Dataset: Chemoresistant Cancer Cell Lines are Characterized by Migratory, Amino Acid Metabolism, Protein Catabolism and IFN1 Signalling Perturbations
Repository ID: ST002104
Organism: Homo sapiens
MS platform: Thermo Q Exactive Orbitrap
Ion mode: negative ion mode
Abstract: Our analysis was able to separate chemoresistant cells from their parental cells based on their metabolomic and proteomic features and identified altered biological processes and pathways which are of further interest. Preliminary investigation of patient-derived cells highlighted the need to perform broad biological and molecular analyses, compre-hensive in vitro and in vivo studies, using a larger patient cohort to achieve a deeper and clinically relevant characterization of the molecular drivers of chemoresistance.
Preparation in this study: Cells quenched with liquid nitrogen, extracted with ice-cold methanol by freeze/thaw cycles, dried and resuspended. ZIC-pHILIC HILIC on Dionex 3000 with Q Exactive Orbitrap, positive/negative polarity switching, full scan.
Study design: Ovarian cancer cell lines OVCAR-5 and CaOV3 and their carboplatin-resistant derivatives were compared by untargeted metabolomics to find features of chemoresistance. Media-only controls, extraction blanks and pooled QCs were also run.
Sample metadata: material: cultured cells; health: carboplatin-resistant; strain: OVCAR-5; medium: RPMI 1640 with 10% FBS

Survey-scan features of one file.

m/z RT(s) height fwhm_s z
353.030 685 1.4e6 13 -
741.497 685 5.1e5 30 -
366.140 685 3.1e5 10 -
314.693 685 2.8e5 9 -
355.028 686 6.6e5 14 -
218.793 686 5.3e5 20 -
305.728 686 4.5e5 35 -
515.327 687 1.6e6 13 1
245.950 687 3.8e5 22 -
145.075 687 1.8e6 5 -
364.081 687 3.3e5 15 -
145.025 688 1.0e6 7 -
241.817 689 5.9e5 22 -
283.078 689 4.4e5 12 -
229.032 689 3.2e5 9 -
492.593 689 3.0e5 8 -
239.819 690 4.8e5 15 -
252.815 692 7.7e5 15 -
218.828 692 5.4e5 6 -
323.694 692 5.0e5 20 -
205.800 692 4.2e5 10 -
367.866 693 6.4e5 13 -
371.861 693 3.5e5 9 -
221.789 693 3.4e5 23 -
144.174 693 2.8e5 5 -
263.778 694 1.2e6 21 -
369.864 694 8.9e5 14 -
290.797 694 4.3e5 15 -
143.919 695 1.6e6 14 -
232.851 695 1.5e6 17 -
321.784 695 1.3e6 13 -
357.681 695 1.0e6 15 -
359.678 695 8.6e5 15 -
386.698 695 7.7e5 12 -
150.920 695 5.6e5 14 -
528.456 695 4.5e5 14 -
238.811 695 4.4e5 11 -
361.676 695 4.2e5 15 -
230.853 696 1.7e6 17 -
123.989 696 1.3e6 19 -
243.899 696 1.1e6 9 -
273.076 696 7.2e5 16 -
221.811 696 3.7e5 17 -
388.695 696 3.5e5 9 -
332.885 696 3.2e5 13 -
532.451 696 3.1e5 15 -
192.818 696 2.5e5 6 -
384.700 697 7.3e5 21 -
124.991 697 6.5e5 15 -
234.849 697 6.0e5 12 -
341.747 697 5.7e5 13 -
240.809 697 5.2e5 9 -
211.792 697 4.9e5 15 -
215.787 697 3.9e5 17 -
250.817 697 2.4e6 13 -
145.077 697 1.1e6 15 -
339.750 697 9.9e5 13 -
319.785 697 9.1e5 13 -
337.752 697 7.1e5 15 -
288.156 697 6.4e5 14 -
145.082 697 5.7e5 11 -
355.683 697 4.8e5 16 -
213.790 698 6.5e5 17 -
402.858 698 4.3e5 9 -
332.955 699 7.0e5 12 -
334.952 699 4.6e5 12 -
233.983 699 2.7e5 8 -
248.819 700 1.7e6 16 -
250.891 700 1.2e6 10 -
224.871 700 8.5e5 9 -
336.951 700 3.5e5 7 -
209.949 700 3.5e5 6 -
152.919 700 3.2e5 7 -
140.912 700 3.0e5 15 -
163.882 701 1.7e6 24 -
222.874 701 1.0e6 8 -
275.943 701 1.0e6 7 -
145.002 701 7.0e5 9 -
323.782 701 5.5e5 15 -
400.860 701 4.5e5 9 -
144.170 702 1.2e6 5 -
219.175 702 3.7e5 7 -
250.922 702 3.4e5 5 -
199.134 702 2.8e5 5 -
145.096 703 9.8e5 15 -
426.808 703 5.3e5 37 -
226.869 703 4.4e5 8 -
277.941 703 3.5e5 11 -
208.046 704 9.6e5 15 -
146.082 704 5.5e5 10 -
145.018 705 6.4e5 6 -
509.746 705 5.2e5 20 -
256.236 705 3.9e5 5 -
248.924 706 3.4e5 8 -
230.028 706 1.1e6 24 -
145.079 706 9.9e5 12 -
145.004 706 9.6e5 9 -
203.868 706 3.9e5 17 -
306.058 706 3.5e5 6 -
243.062 708 2.0e6 13 -
224.974 708 3.9e5 12 -
511.744 709 7.3e5 36 -
389.120 709 4.0e5 5 -
356.138 710 8.3e5 17 -
148.058 710 7.2e5 23 -
180.033 711 9.4e5 18 -
112.986 711 2.8e5 13 -
283.801 712 9.1e5 10 -
291.108 713 7.6e5 13 -
532.451 713 7.0e5 17 -
127.040 714 1.9e6 21 -
313.090 714 1.3e6 15 -
513.742 714 7.3e5 20 -
204.838 714 7.2e5 89 -
297.903 714 7.0e5 37 -
199.134 714 3.5e5 5 -
330.662 715 2.4e6 34 -
340.847 715 2.3e6 15 -
208.970 715 1.7e6 17 -
530.454 715 9.9e5 15 -
295.905 715 7.5e5 30 -
346.840 715 7.2e5 13 -
303.730 715 4.8e5 30 -
432.556 715 3.9e5 8 -
229.791 715 3.2e5 11 -
344.842 716 2.0e6 16 -
207.051 716 9.2e5 18 -
509.746 716 5.6e5 12 -
92.068 716 3.3e5 34 -
355.028 716 2.5e6 12 -
420.814 716 1.9e6 32 -
424.810 716 1.8e6 25 -
145.094 716 1.3e6 8 -
528.456 716 9.3e5 12 -
526.459 716 6.4e5 20 -
229.033 716 5.4e5 23 -
123.906 716 5.1e5 10 -
314.695 716 4.0e5 4 -
534.449 716 3.6e5 7 -
102.064 717 1.0e6 24 -
354.033 717 7.8e5 9 -
332.884 717 5.9e5 14 -
598.389 717 5.5e5 15 -
207.024 717 4.0e5 24 -
167.032 718 1.4e6 25 -
221.811 718 5.1e5 7 -
384.700 718 3.3e5 4 -
144.172 719 1.5e6 7 -
145.940 719 8.6e5 15 -
597.386 720 1.3e6 15 -
430.558 720 4.5e5 10 -
218.828 720 4.1e5 14 -
167.057 720 4.0e5 30 -
336.655 722 8.1e5 29 -
328.664 723 1.0e6 31 -
89.027 723 3.9e5 6 -
287.797 723 3.5e5 11 -
296.780 724 3.3e5 9 -
205.800 725 3.5e5 18 -
87.009 725 2.3e5 24 -
175.061 726 5.4e5 15 -
195.995 726 5.1e5 14 -
452.331 726 8.7e5 34 -
149.045 726 4.6e5 12 -
197.992 726 2.6e5 12 -
196.004 726 2.6e5 11 -
122.085 727 1.8e6 12 -
741.497 727 4.7e5 30 -
305.728 727 3.6e5 24 -
302.902 727 2.9e5 7 -
313.866 728 3.2e5 8 -
215.967 729 8.7e5 10 -
198.865 729 5.9e5 138 -
295.072 729 4.3e5 7 -
588.204 729 4.3e5 14 -
249.781 729 3.9e5 30 -
238.108 729 2.7e5 9 -
213.970 730 1.1e6 11 -
321.696 730 5.2e5 30 -
255.132 730 2.3e5 5 -
453.334 730 2.3e5 16 -
218.793 731 8.0e5 29 -
205.852 731 4.5e5 26 -
384.700 731 4.3e5 17 -
203.854 731 3.6e5 19 -
183.139 731 2.6e5 25 -
678.499 732 4.4e5 26 -
400.129 734 7.3e5 14 -
226.164 734 5.9e5 30 -
323.694 734 4.8e5 24 -
312.696 734 3.3e5 17 -
203.814 734 3.3e5 8 -
194.834 734 2.7e5 13 -
257.785 734 2.5e5 14 -
526.460 734 2.5e5 9 -
319.698 734 2.4e5 15 -
196.832 735 2.3e5 10 -
105.019 736 7.8e5 11 -
318.724 737 7.4e5 145 -
205.868 737 4.3e5 15 -
170.997 737 4.3e5 20 -
203.869 737 3.8e5 21 -
299.763 737 2.3e5 14 -
205.812 738 4.2e5 12 -
229.791 740 4.0e5 116 -
487.305 741 2.9e5 19 -
211.954 742 1.6e6 11 -
251.983 742 2.5e5 7 -
145.027 743 1.8e6 5 -
213.952 743 1.3e6 10 -
193.988 743 5.2e5 13 -
195.976 743 3.2e5 11 -
103.999 743 3.1e5 17 -
191.019 743 2.7e5 13 -
309.851 743 2.3e5 5 -
179.056 744 1.3e6 12 -
585.203 744 1.3e6 16 1
120.070 744 9.0e5 15 -
300.887 744 7.4e5 15 -
193.980 744 5.2e5 17 -
224.801 744 3.2e5 25 -
91.040 744 2.5e5 21 -
98.967 744 2.3e5 19 -
587.201 745 1.5e6 33 -
302.885 745 9.8e5 13 -
304.883 745 3.9e5 11 -
307.867 745 3.8e5 13 -
171.066 745 3.7e5 13 -
407.656 745 3.2e5 12 -
215.949 745 3.1e5 10 -
154.048 745 2.5e5 9 -
313.733 746 3.1e5 29 -
391.817 746 3.6e5 14 -
311.850 746 3.4e5 10 -
305.869 746 3.1e5 16 -
144.172 747 8.4e5 5 -
145.936 747 8.1e5 4 -
145.094 747 7.7e5 7 -
589.199 747 6.1e5 30 -
148.058 747 5.4e5 15 -
307.761 747 3.7e5 7 -
199.134 748 4.5e5 19 -
597.385 749 1.6e6 14 1
207.051 749 5.5e5 14 -
295.905 749 5.1e5 12 -
297.903 749 4.1e5 8 -
89.027 749 3.8e5 9 -
123.898 749 2.4e5 13 -
331.881 750 2.4e6 14 -
422.811 750 1.4e6 12 -
127.040 750 1.2e6 14 -
313.090 750 5.4e5 7 -
149.045 750 4.7e5 16 -
511.745 750 4.2e5 14 -
221.811 750 4.1e5 7 -
276.713 750 3.5e5 37 -
92.068 750 2.7e5 14 -
207.024 751 5.8e5 11 -
356.138 751 4.0e5 6 -
426.808 751 3.8e5 9 -
115.040 751 2.9e5 9 -
167.032 752 1.5e6 14 -
335.877 752 1.2e6 12 -
229.033 752 5.5e5 13 -
346.839 752 2.9e5 12 -
353.030 753 2.2e6 11 1
243.952 753 9.9e5 14 -
199.083 753 3.1e5 11 -
342.845 754 2.0e6 13 -
206.972 754 1.9e6 13 -
340.847 754 1.5e6 13 -
424.810 754 9.8e5 14 -
420.814 754 9.7e5 12 -
221.789 754 3.5e5 15 -
344.842 755 1.2e6 11 -
208.970 755 9.0e5 11 -
246.964 755 2.5e5 5 -
231.109 755 6.6e5 9 -
513.742 755 2.9e5 11 -
157.123 756 2.3e5 15 -
528.456 757 8.0e5 13 -
530.454 757 7.4e5 14 -
532.452 757 6.3e5 15 -
145.095 757 3.0e5 5 -
678.500 757 2.7e5 32 -
534.449 757 2.6e5 14 -
572.079 758 5.5e5 12 -
526.459 758 4.1e5 10 -
145.028 759 9.9e5 5 -
194.834 759 2.6e5 15 -
222.098 761 7.4e5 12 -
168.078 762 3.0e5 15 -
494.592 762 2.5e5 97 -
301.732 762 2.4e5 15 -
307.867 762 2.3e5 8 -
105.019 763 1.3e6 12 -
232.928 764 1.4e6 13 -
428.560 764 2.5e5 6 -
234.926 765 1.0e6 13 -
203.814 765 2.9e5 5 -
101.024 765 2.8e5 18 -
118.933 765 2.5e5 57 -
205.793 765 2.8e5 6 -
205.806 765 2.5e5 11 -
203.796 765 2.3e5 8 -
287.098 766 3.0e5 10 -
290.088 767 1.3e6 15 -
205.868 767 3.1e5 8 -
236.923 767 3.0e5 15 -
391.154 768 5.4e5 16 1
332.135 770 3.9e5 12 -
259.990 770 2.5e5 16 -
401.663 772 1.9e6 125 -
277.965 772 8.1e5 13 1
295.083 772 5.9e5 12 -
323.694 772 5.8e5 39 -
305.728 772 4.3e5 17 -
241.988 772 3.9e5 18 -
489.303 772 2.8e5 15 -
445.042 772 2.5e5 10 -
190.094 773 1.6e6 13 -
383.122 773 1.6e6 11 1
202.048 773 1.6e6 18 -
321.696 773 5.3e5 44 -
662.101 773 4.1e5 37 -
205.812 773 3.9e5 37 -
248.959 773 3.0e5 15 -
171.066 773 2.9e5 28 -
311.115 773 2.8e5 10 -
281.980 773 2.4e5 21 -
393.149 773 2.4e5 9 -
175.061 774 6.1e5 27 -
487.305 774 5.6e5 15 -
423.060 774 5.0e5 11 -
168.033 774 2.8e5 20 -
205.796 774 2.8e5 7 -
173.044 775 2.5e5 14 -
405.104 775 3.8e5 14 -
325.691 775 2.9e5 26 -
372.221 775 2.5e5 34 -
242.041 777 4.7e5 23 -
173.093 778 6.4e5 22 -
315.732 778 3.5e5 21 -
208.834 778 3.4e5 43 -
308.013 778 3.3e5 19 -
203.868 780 4.2e5 9 -
205.867 780 4.0e5 9 -
287.052 780 2.2e5 15 -
137.954 781 3.0e5 24 -
132.030 781 3.0e5 10 -
205.816 781 2.5e5 25 -
310.698 784 2.8e5 8 -
259.782 784 2.3e5 17 -
430.558 785 4.7e5 15 -
218.793 785 8.9e5 50 -
336.655 785 8.9e5 28 -
532.451 785 5.9e5 18 -
205.852 785 4.1e5 78 -
386.699 785 4.0e5 14 -
313.734 785 3.7e5 30 -
203.854 785 3.3e5 97 -
232.787 785 2.2e5 27 -
303.730 786 4.0e5 55 -
224.802 786 3.8e5 26 -
530.453 787 7.1e5 17 -
534.449 787 2.7e5 18 -
528.456 788 7.3e5 13 -
312.696 788 5.3e5 22 -
432.555 788 3.9e5 19 -
316.692 788 2.7e5 17 -
334.657 789 2.0e6 56 -
384.700 790 4.2e5 34 -
278.711 790 2.8e5 41 -
183.139 790 2.4e5 56 -
319.699 791 2.5e5 32 -
114.905 791 2.4e5 14 -
238.756 792 1.5e6 97 -
328.664 792 1.1e6 55 -
314.694 792 4.9e5 25 -
117.019 792 2.4e5 15 -
236.923 793 7.9e5 14 -
233.932 793 2.5e5 14 -
866.854 793 2.5e5 19 -
164.038 794 1.9e6 15 -
196.951 795 3.8e5 15 -
214.962 795 2.7e5 12 -
334.822 795 2.4e5 11 -
664.116 796 1.8e6 15 -
332.989 796 3.3e5 9 -
330.826 796 3.0e5 13 -
279.053 796 2.7e5 8 -
197.030 796 2.5e5 12 -
332.824 796 3.3e5 13 -
331.555 796 2.9e5 13 -
665.120 798 4.5e5 16 -
587.365 798 2.9e5 15 -
135.047 798 2.8e5 7 -
204.051 799 7.1e5 10 -
322.083 799 2.9e5 12 -
203.797 799 2.3e5 8 -
